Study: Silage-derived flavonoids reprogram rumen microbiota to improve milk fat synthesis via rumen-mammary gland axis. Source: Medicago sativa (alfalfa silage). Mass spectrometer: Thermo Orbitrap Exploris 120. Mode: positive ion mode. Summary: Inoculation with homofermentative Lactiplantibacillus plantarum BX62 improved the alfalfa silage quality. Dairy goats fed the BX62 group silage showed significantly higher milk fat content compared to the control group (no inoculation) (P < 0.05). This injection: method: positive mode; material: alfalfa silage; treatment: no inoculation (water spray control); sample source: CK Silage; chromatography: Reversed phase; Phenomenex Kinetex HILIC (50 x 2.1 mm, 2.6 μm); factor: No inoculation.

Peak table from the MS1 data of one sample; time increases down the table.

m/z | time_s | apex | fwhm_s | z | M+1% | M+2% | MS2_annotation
293.211 | 223 | 9.6e7 | 5 | 1 | 20 | 2 | C18H29O3+
275.200 | 223 | 7.6e7 | 5 | 1 | 19 | 2 |
367.188 | 223 | 3.9e7 | 5 | 1 | 19 | - |
679.439 | 223 | 2.6e7 | 4 | 1 | 40 | - |
346.259 | 224 | 1.1e8 | 5 | 1 | 19 | 2 | C18H36NO5+
269.081 | 224 | 2.0e7 | 3 | 1 | 17 | - |
973.500 | 224 | 1.9e7 | 3 | 1 | 49 | 19 |
230.248 | 225 | 1.1e8 | 3 | 1 | 15 | 1 |
235.169 | 225 | 3.6e7 | 7 | 1 | 17 | 1 |
345.097 | 226 | 2.0e7 | 3 | 1 | 20 | - |
827.442 | 226 | 1.5e7 | 3 | 1 | 46 | 14 |
256.263 | 227 | 1.3e7 | 4 | 1 | 16 | - |
283.188 | 227 | 1.1e7 | 3 | 1 | 15 | - | C14H28NaO4+
272.258 | 227 | 1.3e7 | 3 | 1 | 15 | - | C16H34NO2+
331.248 | 228 | 2.5e7 | 7 | 1 | 21 | - |
313.237 | 228 | 2.3e7 | 6 | 1 | 19 | - |
277.216 | 228 | 2.1e7 | 8 | - | - | - | C18H29O2+
347.183 | 228 | 1.2e7 | 5 | 1 | 18 | - |
471.347 | 229 | 1.3e7 | 3 | 1 | 34 | - |
349.199 | 229 | 2.9e7 | 7 | 1 | 19 | - |
295.227 | 230 | 4.0e7 | 6 | 1 | 20 | 2 |
395.240 | 230 | 1.5e7 | 11 | 1 | 21 | - |
353.230 | 230 | 1.0e8 | 6 | 1 | 20 | 2 |
369.204 | 230 | 1.3e7 | 4 | 1 | 19 | 7 |
348.274 | 231 | 3.7e7 | 3 | 1 | 20 | 3 |
269.211 | 231 | 2.4e7 | 3 | 1 | 17 | - |
287.222 | 231 | 1.8e7 | 3 | 1 | 17 | 4 |
251.200 | 231 | 1.5e7 | 3 | 1 | 18 | - | C16H27O2+
84.081 | 232 | 1.4e8 | 3 | 1 | 6 | - | C5H10N+
311.221 | 232 | 3.0e7 | 10 | 1 | 18 | - | C18H31O4+
369.297 | 232 | 1.8e7 | 3 | 1 | 22 | - |
293.284 | 232 | 1.3e7 | 3 | 1 | 20 | - |
356.279 | 232 | 1.2e7 | 3 | 1 | 20 | - |
253.216 | 232 | 1.2e7 | 3 | 1 | 18 | - |
291.268 | 232 | 1.2e7 | 7 | 1 | 22 | - |
271.227 | 232 | 1.1e7 | 3 | 1 | 16 | - |
102.091 | 232 | 2.3e7 | 1 | - | - | - | C5H12NO+
85.076 | 232 | 1.3e7 | 3 | - | - | - |
351.214 | 233 | 3.5e8 | 7 | 1 | 20 | 2 |
235.169 | 233 | 6.3e7 | 4 | 1 | 18 | - |
309.205 | 233 | 4.2e7 | 5 | 1 | 19 | - |
253.180 | 233 | 1.1e7 | 3 | 1 | 15 | - |
217.158 | 233 | 1.1e7 | 4 | 1 | 16 | - | C15H21O+
302.269 | 234 | 3.7e7 | 3 | 1 | 19 | - | C17H36NO3+
290.269 | 234 | 1.4e7 | 4 | - | - | - |
199.075 | 234 | 2.0e7 | 3 | 1 | 14 | - | C13H11O2+
365.266 | 235 | 1.8e7 | 4 | 1 | 24 | - |
307.263 | 235 | 1.1e7 | 4 | 1 | 22 | - |
291.195 | 236 | 1.0e8 | 5 | 1 | 20 | - |
331.188 | 236 | 5.2e7 | 5 | 1 | 19 | - |
367.282 | 236 | 3.2e7 | 3 | 1 | 22 | - |
307.190 | 236 | 2.7e7 | 3 | 1 | 19 | - | C18H27O4+
289.180 | 236 | 2.6e7 | 3 | 1 | 18 | 3 | C18H25O3+
273.185 | 236 | 1.5e7 | 5 | 1 | 19 | - |
329.172 | 236 | 2.4e7 | 3 | 1 | 19 | - |
390.358 | 236 | 1.8e7 | 3 | 1 | 26 | 4 |
313.237 | 236 | 1.2e7 | 4 | - | - | - |
353.230 | 237 | 6.4e7 | 4 | 1 | 19 | - |
302.305 | 237 | 2.3e8 | 3 | 1 | 20 | 2 |
346.331 | 237 | 1.1e8 | 3 | 1 | 21 | 2 |
102.091 | 237 | 2.3e7 | 3 | - | - | - | C5H12NO+
355.246 | 237 | 1.2e7 | 4 | 1 | 18 | - |
258.279 | 238 | 1.7e7 | 4 | 1 | 18 | - |
279.156 | 238 | 2.4e7 | 3 | 1 | 15 | - |
257.175 | 238 | 1.4e7 | 3 | 1 | 16 | - | C14H25O4+
628.478 | 239 | 2.0e7 | 3 | 1 | 38 | 11 |
102.091 | 239 | 1.7e7 | 2 | - | - | - | C5H12NO+
335.183 | 239 | 1.5e7 | 3 | 1 | 19 | - |
572.452 | 239 | 1.2e7 | 2 | 1 | 42 | 9 |
393.225 | 239 | 1.1e7 | 10 | 1 | 21 | - | C20H34NaO6+
316.284 | 240 | 1.9e9 | 5 | 1 | 20 | 2 |
84.081 | 240 | 1.2e8 | 2 | - | - | - | C5H10N+
626.499 | 240 | 2.5e7 | 4 | 1 | 38 | - |
658.525 | 240 | 2.2e7 | 3 | 1 | 44 | - |
629.402 | 240 | 2.0e7 | 3 | 1 | 39 | 8 |
624.447 | 240 | 1.6e7 | 3 | 1 | 42 | 9 |
457.367 | 240 | 1.4e7 | 3 | 1 | 34 | - |
922.697 | 240 | 1.3e7 | 3 | 1 | 55 | 19 |
439.357 | 240 | 1.1e7 | 4 | - | - | - |
622.467 | 240 | 1.8e7 | 3 | 1 | 38 | - | C36H64NO7+
624.483 | 241 | 3.1e7 | 3 | 1 | 39 | - |
628.514 | 241 | 1.7e7 | 5 | 1 | 40 | 18 |
309.206 | 241 | 3.5e7 | 3 | 1 | 20 | - |
331.188 | 241 | 3.3e7 | 3 | 1 | 19 | - |
430.281 | 242 | 1.1e7 | 3 | 1 | 28 | - | C23H36N5O3+
298.274 | 244 | 3.7e7 | 7 | 1 | 20 | - |
280.263 | 244 | 1.8e7 | 4 | 1 | 19 | - | C18H34NO+
80.049 | 244 | 1.2e7 | 50 | - | - | - |
825.427 | 245 | 1.5e7 | 4 | 1 | 50 | 13 |
621.436 | 245 | 2.7e7 | 3 | 1 | 40 | 9 |
300.290 | 247 | 7.7e7 | 4 | 1 | 18 | 2 |
471.347 | 247 | 1.2e7 | 3 | 1 | 30 | - |
279.232 | 247 | 1.5e7 | 4 | 1 | 18 | - |
318.300 | 248 | 1.4e8 | 4 | 1 | 19 | 2 |
321.242 | 248 | 3.9e7 | 4 | 1 | 20 | 2 |
365.230 | 248 | 3.4e7 | 4 | 1 | 19 | - |
627.281 | 248 | 1.4e7 | 3 | 1 | 37 | 10 |
379.245 | 249 | 1.1e8 | 5 | 1 | 23 | 2 |
374.290 | 249 | 3.3e7 | 4 | 1 | 21 | 2 | C20H40NO5+
84.081 | 250 | 1.4e8 | 12 | - | - | - | C5H10N+
328.248 | 250 | 3.8e7 | 5 | 1 | 20 | 2 | C18H34NO4+
102.091 | 250 | 2.6e7 | 2 | - | - | - | C5H12NO+
305.211 | 250 | 1.4e7 | 5 | 1 | 19 | - |
85.076 | 250 | 1.3e7 | 3 | - | - | - |
354.263 | 250 | 1.2e7 | 2 | 1 | 18 | - | C20H36NO4+
333.203 | 251 | 3.2e8 | 3 | 1 | 20 | - |
275.200 | 251 | 1.4e8 | 4 | 1 | 19 | 2 | C18H27O2+
293.211 | 251 | 9.1e7 | 4 | 1 | 20 | 2 | C18H29O3+
235.169 | 251 | 4.5e7 | 4 | 1 | 16 | - |
349.177 | 251 | 3.4e7 | 4 | 1 | 20 | 6 |
257.190 | 251 | 1.8e7 | 3 | 1 | 18 | - | C18H25O+
643.418 | 251 | 1.7e7 | 3 | 1 | 43 | - |
277.216 | 252 | 5.4e7 | 4 | 1 | 20 | 2 |
295.227 | 252 | 4.0e7 | 5 | 1 | 20 | 2 |
335.219 | 252 | 1.2e8 | 4 | 1 | 20 | 2 |
313.237 | 252 | 3.9e7 | 3 | 1 | 19 | - | C18H33O4+
359.279 | 253 | 1.2e7 | 5 | 1 | 22 | - |
374.363 | 253 | 2.6e7 | 4 | 1 | 23 | 3 |
330.336 | 253 | 6.6e7 | 4 | 1 | 21 | 3 | C20H44NO2+
943.525 | 254 | 6.4e7 | 8 | 1 | 52 | 17 |
377.230 | 254 | 1.5e7 | 9 | 1 | 21 | - |
349.198 | 254 | 1.5e7 | 4 | 1 | 18 | - |
457.367 | 254 | 1.4e7 | 3 | 1 | 30 | - |
439.357 | 254 | 1.2e7 | 3 | 1 | 33 | - |
309.206 | 255 | 2.2e7 | 4 | 1 | 20 | - |
291.195 | 255 | 3.7e7 | 3 | 1 | 20 | - |
381.261 | 255 | 3.1e7 | 6 | 1 | 22 | - |
331.188 | 255 | 2.2e7 | 7 | 1 | 20 | - |
323.258 | 255 | 1.4e7 | 5 | 1 | 19 | - |
569.276 | 256 | 2.8e7 | 3 | 1 | 39 | 8 |
315.253 | 256 | 2.1e7 | 3 | 1 | 18 | - |
337.236 | 256 | 5.0e7 | 10 | 1 | 20 | - |
303.232 | 256 | 1.4e7 | 7 | 1 | 21 | - |
965.507 | 256 | 1.3e7 | 10 | - | - | - |
84.081 | 257 | 1.3e8 | 6 | - | - | - | C5H10N+
379.245 | 257 | 1.3e8 | 4 | 1 | 22 | - |
400.378 | 257 | 1.3e7 | 5 | 1 | 26 | - | C24H50NO3+
356.352 | 257 | 3.3e7 | 5 | 1 | 22 | 3 |
281.211 | 257 | 1.5e7 | 3 | 1 | 19 | - | C17H29O3+
235.169 | 257 | 1.4e7 | 3 | 1 | 17 | - |
299.258 | 257 | 3.5e7 | 4 | 1 | 20 | 2 | C18H35O3+
339.251 | 257 | 2.4e7 | 5 | 1 | 20 | - |
297.242 | 257 | 2.2e7 | 8 | 1 | 21 | - |
317.269 | 257 | 1.5e7 | 4 | 1 | 18 | - |
330.264 | 258 | 1.5e7 | 5 | 1 | 19 | - |
338.268 | 258 | 1.1e7 | 3 | 1 | 21 | - |
319.226 | 259 | 5.3e7 | 5 | 1 | 21 | - |
359.219 | 259 | 2.4e7 | 5 | 1 | 22 | - |
263.200 | 259 | 1.2e7 | 4 | 1 | 19 | - | C17H27O2+
84.081 | 259 | 1.2e8 | 1 | - | - | - | C5H10N+
335.219 | 259 | 5.8e7 | 6 | - | - | - |
102.091 | 260 | 2.8e7 | 2 | - | - | - | C5H12NO+
279.232 | 260 | 1.7e7 | 5 | 1 | 21 | - | C18H31O2+
85.076 | 260 | 1.6e7 | 2 | - | - | - |
336.223 | 260 | 1.2e7 | 6 | - | - | - |
426.321 | 261 | 1.1e7 | 3 | 1 | 28 | - | C24H44NO5+
443.388 | 262 | 1.5e7 | 3 | 1 | 34 | 6 |
291.195 | 263 | 2.4e7 | 4 | 1 | 20 | - |
797.468 | 264 | 5.0e7 | 4 | 1 | 48 | 14 |
819.450 | 264 | 1.5e7 | 4 | 1 | 47 | 14 | C42H68NaO14+
609.271 | 265 | 1.1e7 | 4 | 1 | 39 | - |
342.263 | 265 | 1.5e7 | 3 | 1 | 19 | - |
289.216 | 265 | 1.2e7 | 3 | 1 | 18 | - | C19H29O2+
347.219 | 266 | 5.6e7 | 3 | 1 | 20 | - |
308.222 | 266 | 2.3e7 | 7 | - | - | - | C18H30NO3+
307.227 | 266 | 1.8e7 | 4 | - | - | - | C19H31O3+
257.190 | 266 | 1.2e7 | 5 | 1 | 21 | - | C18H25O+
293.211 | 266 | 3.6e8 | 4 | 1 | 20 | 2 | C18H29O3+
219.174 | 266 | 1.5e8 | 3 | 1 | 16 | 1 |
277.216 | 267 | 5.7e8 | 4 | 1 | 19 | 2 |
315.193 | 267 | 3.1e8 | 4 | 1 | 20 | 2 |
275.200 | 267 | 1.9e8 | 4 | 1 | 20 | - |
84.081 | 267 | 1.3e8 | 4 | - | - | - |
102.091 | 267 | 3.9e7 | 2 | 1 | 6 | - | C5H12NO+
607.397 | 267 | 2.3e7 | 3 | 1 | 41 | 11 |
85.076 | 267 | 2.2e7 | 2 | - | - | - |
349.235 | 267 | 1.7e7 | 4 | 1 | 23 | - |
331.167 | 267 | 1.6e7 | 4 | 1 | 21 | 8 |
553.425 | 267 | 1.3e8 | 3 | 1 | 39 | 8 | C36H57O4+
342.300 | 267 | 4.2e7 | 4 | 1 | 20 | 3 | C20H40NO3+
335.258 | 268 | 1.1e7 | 4 | 1 | 24 | - | C21H35O3+
358.368 | 269 | 3.4e7 | 5 | 1 | 24 | 3 | C22H48NO2+
305.166 | 270 | 1.8e8 | 3 | 1 | 17 | 2 |
283.184 | 270 | 1.6e8 | 3 | 1 | 18 | 2 |
84.081 | 270 | 1.2e8 | 2 | - | - | - |
153.048 | 270 | 4.7e7 | 3 | 1 | 9 | - |
321.140 | 270 | 1.1e7 | 3 | 1 | 19 | 6 |
587.343 | 270 | 1.1e7 | 2 | 1 | 34 | 7 |
213.106 | 270 | 1.1e7 | 3 | 1 | 12 | - |
102.091 | 272 | 3.4e7 | 1 | - | - | - | C5H12NO+
85.076 | 272 | 1.6e7 | 1 | - | - | - |
941.510 | 272 | 1.6e7 | 4 | 1 | 52 | 20 |
280.263 | 272 | 1.5e7 | 3 | 1 | 20 | - | C18H34NO+
296.258 | 272 | 1.3e7 | 3 | 1 | 18 | - | C18H34NO2+
200.201 | 273 | 1.2e7 | 3 | 1 | 15 | - |
321.242 | 273 | 7.3e7 | 4 | 1 | 22 | - | C20H33O3+
303.232 | 273 | 4.9e7 | 3 | 1 | 22 | - |
356.279 | 273 | 3.6e7 | 4 | 1 | 22 | - | C20H38NO4+
377.209 | 273 | 1.3e7 | 3 | 1 | 22 | 7 |
361.235 | 273 | 1.8e8 | 4 | 1 | 22 | - | C20H34NaO4+
281.211 | 273 | 2.3e7 | 3 | 1 | 19 | - |
384.311 | 273 | 2.1e7 | 4 | 1 | 23 | - | C22H42NO4+
339.253 | 273 | 1.9e7 | 4 | 1 | 22 | - |
235.169 | 273 | 1.8e7 | 3 | 1 | 17 | - |
263.200 | 273 | 1.2e7 | 3 | 1 | 18 | - | C17H27O2+
551.265 | 274 | 1.2e7 | 3 | 1 | 36 | - |
341.268 | 274 | 3.3e7 | 3 | 1 | 22 | 2 |
323.258 | 274 | 3.0e7 | 4 | 1 | 20 | 2 |
305.247 | 274 | 1.4e7 | 3 | 1 | 20 | - |
363.251 | 274 | 5.8e7 | 3 | 1 | 22 | - |
337.237 | 274 | 3.2e7 | 3 | 1 | 21 | - |
382.295 | 274 | 1.4e7 | 4 | 1 | 24 | - |
291.195 | 274 | 1.1e7 | 3 | - | - | - |
319.226 | 274 | 1.1e7 | 4 | 1 | 22 | - |
84.081 | 275 | 1.4e8 | 5 | - | - | - | C5H10N+
359.219 | 275 | 1.6e7 | 3 | 1 | 22 | - |
277.216 | 276 | 1.2e8 | 6 | 1 | 20 | 2 |
102.091 | 276 | 2.8e7 | 3 | - | - | - | C5H12NO+
85.076 | 276 | 1.2e7 | 2 | - | - | - |
179.143 | 276 | 1.1e7 | 3 | 1 | 13 | - | C12H19O+
390.300 | 276 | 2.6e7 | 4 | 1 | 26 | 4 | FA 18:4 amide of leucine, C24H39NO3 [M+H]+
84.081 | 277 | 1.3e8 | 2 | - | - | - | C5H10N+
328.284 | 277 | 1.1e8 | 4 | 1 | 21 | 3 |
317.208 | 277 | 9.3e7 | 4 | 1 | 19 | - |
365.268 | 277 | 3.9e7 | 5 | 1 | 22 | - | C22H37O4+
295.226 | 277 | 1.8e8 | 5 | 1 | 20 | 2 | C18H31O3+
374.290 | 277 | 1.1e7 | 3 | 1 | 23 | - | C20H40NO5+
367.284 | 278 | 2.6e7 | 3 | 1 | 22 | 2 |
327.289 | 279 | 1.6e7 | 4 | - | - | - |
84.081 | 280 | 1.2e8 | 3 | - | - | - | C5H10N+
102.091 | 280 | 3.2e7 | 2 | - | - | - | C5H12NO+
85.076 | 280 | 1.7e7 | 4 | - | - | - |
623.250 | 280 | 1.6e7 | 3 | 1 | 39 | - |
424.306 | 280 | 1.5e7 | 4 | 1 | 26 | - | C24H42NO5+
291.232 | 280 | 2.3e8 | 3 | 1 | 21 | 2 | C19H31O2+
307.227 | 280 | 1.3e8 | 3 | 1 | 20 | 2 | C19H31O3+
279.232 | 280 | 5.3e7 | 3 | 1 | 20 | 2 | C18H31O2+
329.209 | 280 | 4.7e7 | 3 | 1 | 20 | - |
297.242 | 280 | 4.0e7 | 3 | 1 | 19 | 2 | C18H33O3+
319.225 | 280 | 3.4e7 | 4 | 1 | 20 | 2 |
275.200 | 280 | 2.3e7 | 3 | 1 | 21 | - | C18H27O2+
383.279 | 280 | 2.2e7 | 3 | 1 | 23 | - | C22H39O5+
424.285 | 280 | 1.7e7 | 3 | 1 | 33 | 4 |
331.224 | 280 | 1.4e7 | 3 | 1 | 17 | - |
219.174 | 280 | 1.3e7 | 3 | 1 | 15 | - |
565.244 | 280 | 1.1e7 | 3 | 1 | 38 | - |
85.076 | 281 | 1.2e7 | 1 | - | - | - |
339.253 | 281 | 2.1e7 | 3 | 1 | 21 | - |
281.247 | 281 | 1.8e7 | 3 | 1 | 22 | - |
263.237 | 281 | 1.6e7 | 3 | 1 | 19 | - | C18H31O+
84.081 | 282 | 1.2e8 | 3 | - | - | - | C5H10N+
325.274 | 283 | 1.3e7 | 5 | 1 | 21 | - |
607.254 | 283 | 3.1e8 | 4 | 1 | 40 | 9 |
358.295 | 284 | 2.0e7 | 3 | 1 | 22 | 3 | C20H40NO4+
322.274 | 285 | 1.3e8 | 3 | 1 | 22 | 2 |
85.076 | 285 | 1.1e7 | 2 | - | - | - |
441.372 | 286 | 6.7e7 | 3 | 1 | 34 | 6 |
293.247 | 286 | 2.3e7 | 4 | 1 | 23 | - |
423.362 | 286 | 1.7e7 | 3 | 1 | 34 | 5 |
84.081 | 286 | 1.1e8 | 8 | - | - | - | C5H10N+
102.091 | 286 | 2.4e7 | 2 | 1 | 5 | - | C5H12NO+
343.224 | 287 | 1.2e8 | 3 | 1 | 22 | - |
219.174 | 287 | 3.7e7 | 3 | 1 | 16 | - |
305.247 | 287 | 6.7e8 | 3 | 1 | 22 | 3 |
321.242 | 287 | 4.6e8 | 3 | 1 | 22 | 2 |
275.200 | 287 | 5.8e7 | 3 | 1 | 18 | 2 | C18H27O2+
345.240 | 287 | 4.7e7 | 3 | 1 | 21 | 3 |
609.487 | 287 | 3.8e7 | 2 | 1 | 45 | 10 |
366.300 | 287 | 2.6e7 | 3 | 1 | 24 | - | C22H40NO3+
364.284 | 288 | 1.3e7 | 3 | 1 | 25 | - |
349.273 | 289 | 3.8e7 | 3 | 1 | 25 | 3 |
331.224 | 289 | 1.1e7 | 4 | 1 | 21 | - |
309.242 | 289 | 5.8e7 | 4 | 1 | 21 | 2 | C19H33O3+
601.425 | 290 | 3.6e7 | 5 | 1 | 42 | 11 |
102.091 | 290 | 1.3e7 | 3 | - | - | - | C5H12NO+
621.271 | 291 | 4.0e7 | 2 | 1 | 41 | 9 |
228.232 | 291 | 1.8e7 | 3 | 1 | 17 | - | C14H30NO+
341.305 | 291 | 1.5e7 | 3 | 1 | 18 | - | C21H41O3+
299.258 | 291 | 1.4e7 | 3 | 1 | 21 | - |
549.249 | 292 | 3.6e8 | 3 | 1 | 38 | 8 |
307.263 | 292 | 1.9e8 | 3 | 1 | 22 | 2 |
279.232 | 292 | 1.8e7 | 3 | 1 | 20 | - | C18H31O2+
311.258 | 292 | 1.8e7 | 3 | 1 | 22 | - |
347.256 | 292 | 1.1e7 | 4 | 1 | 24 | - | C20H36NaO3+
283.263 | 292 | 1.1e7 | 3 | 1 | 18 | - |
102.091 | 293 | 3.1e7 | 2 | - | - | - | C5H12NO+
85.076 | 293 | 1.1e7 | 3 | - | - | - |
319.263 | 294 | 1.7e7 | 3 | 1 | 22 | - | C21H35O2+
335.258 | 294 | 1.1e7 | 3 | 1 | 25 | - | C21H35O3+
295.263 | 294 | 2.3e7 | 3 | 1 | 20 | - |
323.258 | 295 | 2.2e8 | 4 | 1 | 22 | 2 |
345.240 | 295 | 3.4e7 | 3 | 1 | 21 | - |
277.216 | 295 | 2.9e7 | 5 | 1 | 20 | 2 |
305.247 | 295 | 2.2e7 | 4 | 1 | 22 | - |
368.316 | 295 | 1.6e7 | 4 | 1 | 24 | - | C22H42NO3+
583.415 | 295 | 1.1e7 | 6 | 1 | 49 | - |
324.289 | 295 | 2.5e8 | 3 | 1 | 22 | 3 | C20H38NO2+
336.326 | 295 | 3.4e7 | 3 | 1 | 24 | 2 | C22H41NO [M+H]+
259.205 | 295 | 3.4e7 | 3 | 1 | 19 | 2 |
102.091 | 295 | 1.7e7 | 2 | - | - | - | C5H12NO+
393.300 | 296 | 2.0e7 | 3 | 1 | 26 | - |
352.321 | 296 | 3.1e7 | 3 | 1 | 25 | 2 | C22H42NO2+
635.286 | 296 | 7.2e7 | 3 | 1 | 43 | 12 |
381.279 | 297 | 2.0e7 | 3 | 1 | 30 | 4 | C26H37O2+
102.091 | 297 | 1.6e7 | 1 | - | - | - | C5H12NO+
397.273 | 297 | 1.4e7 | 3 | 1 | 27 | - |
280.263 | 298 | 4.5e8 | 3 | 1 | 20 | 2 | C18H34NO+
263.237 | 298 | 4.6e7 | 4 | 1 | 18 | 2 | C18H31O+
559.520 | 298 | 3.0e7 | 2 | 1 | 40 | 8 | C36H67N2O2+
604.530 | 298 | 1.2e7 | 3 | 1 | 42 | - |
609.270 | 298 | 4.5e8 | 3 | 1 | 40 | 9 |
347.256 | 298 | 1.1e7 | 3 | 1 | 21 | - |
625.265 | 299 | 8.9e7 | 3 | 1 | 39 | 9 |
325.273 | 299 | 8.3e7 | 3 | 1 | 22 | 2 | C20H37O3+
279.232 | 299 | 2.0e7 | 3 | 1 | 20 | - |
333.279 | 299 | 2.0e7 | 2 | 1 | 24 | 3 |
651.317 | 299 | 1.8e7 | 2 | 1 | 46 | 11 | C38H43N4O6+
309.278 | 300 | 1.5e8 | 2 | 1 | 22 | 3 | C20H37O2+
591.260 | 300 | 3.7e7 | 2 | 1 | 43 | - |
563.265 | 300 | 1.7e7 | 2 | 1 | 33 | 9 |
327.289 | 300 | 1.6e7 | 2 | 1 | 21 | - |
473.361 | 300 | 1.3e7 | 2 | 1 | 33 | - |
1185.544 | 302 | 1.4e7 | 4 | 1 | 72 | 25 |
593.275 | 302 | 4.5e9 | 5 | 1 | 40 | 9 |
594.253 | 303 | 2.8e7 | 2 | - | - | - |
300.289 | 304 | 1.8e7 | 2 | 1 | 22 | - | Palmitoylethanolamide, C18H37NO2 [M+H]+
325.273 | 304 | 1.7e7 | 3 | 1 | 22 | - |
784.578 | 304 | 1.4e7 | 2 | 1 | 48 | 16 | C40H82NO13+
297.278 | 305 | 1.1e7 | 3 | 1 | 18 | - |
347.294 | 305 | 2.4e7 | 3 | 1 | 27 | 3 | C23H39O2+
740.552 | 305 | 2.3e7 | 3 | 1 | 39 | 11 | C38H78NO12+
551.265 | 305 | 1.2e7 | 3 | 1 | 36 | 9 |
359.294 | 305 | 1.2e7 | 3 | 1 | 27 | - | C24H39O2+
326.305 | 306 | 2.7e7 | 3 | 1 | 23 | 3 |
696.525 | 306 | 2.7e7 | 3 | 1 | 38 | 11 |
102.091 | 306 | 1.4e7 | 2 | - | - | - | C5H12NO+
577.281 | 306 | 1.4e7 | 3 | 1 | 39 | - |
256.263 | 307 | 4.2e8 | 2 | 1 | 17 | 1 | Palmitamide, C16H33NO [M+H]+
378.300 | 307 | 2.4e7 | 3 | 1 | 26 | 3 | C23H40NO3+
652.499 | 308 | 2.8e7 | 3 | 1 | 36 | 12 |
657.454 | 308 | 1.1e7 | 3 | 1 | 40 | 10 |
637.302 | 308 | 6.4e7 | 3 | 1 | 42 | 9 |
327.289 | 308 | 1.8e7 | 3 | 1 | 25 | - |
537.535 | 308 | 1.7e7 | 2 | 1 | 37 | 8 |
607.291 | 308 | 1.0e9 | 3 | 1 | 41 | 9 |
608.472 | 309 | 2.3e7 | 3 | 1 | 34 | 13 |
282.279 | 309 | 1.7e9 | 3 | 1 | 20 | 2 |
563.551 | 309 | 2.0e8 | 3 | 1 | 40 | 9 | C36H71N2O2+
613.428 | 309 | 1.5e7 | 3 | 1 | 36 | 9 |
636.504 | 309 | 1.2e7 | 3 | 1 | 36 | 9 |
392.316 | 309 | 6.7e7 | 3 | 1 | 25 | 3 | FA 18:3 amide of leucine, C24H41NO3 [M+H]+
265.252 | 309 | 2.8e7 | 3 | 1 | 21 | 3 | C18H33O+
654.189 | 310 | 1.5e7 | 3 | 1 | 36 | 46 |
311.294 | 310 | 3.4e7 | 2 | 1 | 21 | 3 |
653.297 | 310 | 2.0e7 | 2 | 1 | 34 | 10 |
871.573 | 310 | 1.2e7 | 4 | 1 | 64 | 17 |
832.635 | 310 | 1.2e7 | 3 | 1 | 49 | 17 | C42H90NO14+
84.081 | 311 | 4.4e7 | 2 | - | - | - | C5H10N+
533.255 | 311 | 2.0e7 | 2 | 1 | 54 | - |
535.269 | 311 | 4.2e9 | 3 | 1 | 37 | 7 |
788.609 | 311 | 2.4e7 | 2 | 1 | 53 | 11 |
1069.533 | 312 | 7.0e7 | 2 | 1 | 73 | 28 |
744.583 | 312 | 2.4e7 | 3 | 1 | 41 | 13 |
1155.570 | 313 | 3.1e7 | 2 | 1 | 71 | 31 |
700.557 | 313 | 2.5e7 | 3 | 1 | 38 | 10 |
621.306 | 315 | 1.3e9 | 5 | 1 | 42 | 10 |
656.530 | 315 | 2.7e7 | 3 | 1 | 38 | 9 |
84.081 | 315 | 5.6e7 | 4 | - | - | - | C5H10N+
426.300 | 315 | 3.0e7 | 3 | 1 | 31 | 5 | FA 18:3 amide of phenylalanine, C27H39NO3 [M+H]+
612.505 | 316 | 2.2e7 | 3 | 1 | 35 | 7 |
380.316 | 316 | 1.5e7 | 3 | 1 | 23 | - | C23H42NO3+
349.274 | 317 | 1.2e7 | 3 | 1 | 25 | - |
683.323 | 317 | 1.8e7 | 2 | 1 | 46 | 10 |
551.424 | 317 | 2.2e8 | 3 | 1 | 42 | 9 |
568.427 | 317 | 1.8e8 | 4 | 1 | 43 | 9 |
550.416 | 317 | 3.1e7 | 4 | - | - | - |
635.323 | 318 | 5.0e7 | 3 | 1 | 42 | 9 |
394.331 | 318 | 3.3e7 | 3 | 1 | 26 | 3 |
443.294 | 318 | 3.0e7 | 4 | 1 | 36 | 6 | C31H39O2+
567.420 | 318 | 2.1e7 | 6 | - | - | - | C40H55O2+
789.422 | 318 | 1.7e7 | 4 | 1 | 49 | - |
549.285 | 319 | 6.0e8 | 3 | 1 | 39 | 8 |
84.081 | 319 | 7.0e7 | 8 | - | - | - | C5H10N+
524.452 | 319 | 1.6e7 | 3 | 1 | 28 | 6 | C28H62NO7+
697.338 | 320 | 7.4e7 | 3 | 1 | 48 | 13 |
328.321 | 320 | 1.7e7 | 3 | 1 | 24 | - |
593.276 | 320 | 2.1e8 | 2 | 1 | 40 | 9 |
665.297 | 320 | 3.1e7 | 3 | 1 | 42 | 10 |
480.426 | 320 | 1.2e7 | 3 | 1 | 31 | - | C26H58NO6+
682.221 | 321 | 1.4e7 | 2 | 1 | 40 | 44 |
755.521 | 321 | 1.2e7 | 5 | 1 | 37 | 10 |
331.081 | 321 | 1.1e7 | 3 | 1 | 20 | - |
441.373 | 321 | 2.2e7 | 3 | 1 | 31 | - | 11-oxo-alpha-amyrin, C30H48O2 [M+H]+
575.504 | 321 | 1.8e7 | 17 | - | - | - | C37H67O4+
687.496 | 321 | 1.6e7 | 17 | 1 | 39 | - | C38H72O8P+
284.295 | 321 | 5.3e8 | 2 | 1 | 20 | 2 |
427.357 | 321 | 5.2e7 | 3 | 1 | 33 | - | C29H47O2+
567.583 | 321 | 1.3e7 | 2 | 1 | 40 | - |
310.310 | 322 | 6.6e7 | 2 | 1 | 22 | 2 |
391.284 | 322 | 2.9e7 | 2 | 1 | 27 | - |
